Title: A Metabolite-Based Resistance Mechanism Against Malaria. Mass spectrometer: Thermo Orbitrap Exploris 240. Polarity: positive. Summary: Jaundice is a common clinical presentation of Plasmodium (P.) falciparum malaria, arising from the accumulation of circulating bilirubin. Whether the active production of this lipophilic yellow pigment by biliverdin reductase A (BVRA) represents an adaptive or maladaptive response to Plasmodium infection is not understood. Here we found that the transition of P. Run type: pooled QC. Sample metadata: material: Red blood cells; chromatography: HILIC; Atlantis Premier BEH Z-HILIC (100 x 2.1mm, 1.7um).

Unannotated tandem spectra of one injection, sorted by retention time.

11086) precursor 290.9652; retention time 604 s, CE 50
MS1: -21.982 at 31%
57.4771;938|91.2838;999

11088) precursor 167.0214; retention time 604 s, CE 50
62.1869;196|62.4668;184|62.8195;196|84.9597;999|153.3288;175

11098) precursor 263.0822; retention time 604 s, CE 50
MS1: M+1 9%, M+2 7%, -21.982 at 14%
60.8434;555|73.4253;632|80.4774;584|81.8652;567|128.5481;580|160.9680;784|263.0861;999

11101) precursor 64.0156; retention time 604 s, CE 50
61.9438;999

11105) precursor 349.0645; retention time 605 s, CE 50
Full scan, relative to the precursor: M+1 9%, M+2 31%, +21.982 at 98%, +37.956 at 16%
55.1586;207|55.8208;210|58.1802;223|88.7409;209|116.9847;224|137.6443;190|142.4698;213|159.0064;999|200.0341;231

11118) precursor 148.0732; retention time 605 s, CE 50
42.0316;37|45.9281;37|84.0442;386|85.0475;999|102.0746;53|130.0494;40|131.0533;580

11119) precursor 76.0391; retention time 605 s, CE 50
41.6616;999

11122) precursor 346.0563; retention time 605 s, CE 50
61.8858;879|77.4881;943|78.0827;805|84.4456;881|96.2514;865|122.2459;968|128.6490;999

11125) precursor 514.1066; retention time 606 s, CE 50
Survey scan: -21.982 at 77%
62.9573;731|69.5842;827|73.1954;999|94.8046;819

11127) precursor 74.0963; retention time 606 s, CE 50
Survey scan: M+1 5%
46.0651;105|74.0964;999

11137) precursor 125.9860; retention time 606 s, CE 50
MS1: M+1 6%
47.8119;245|67.2143;219|70.8167;238|96.9637;248|108.0445;999

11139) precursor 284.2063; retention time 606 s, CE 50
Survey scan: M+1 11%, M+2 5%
58.9078;952|69.4924;999|223.6367;883|227.7915;953
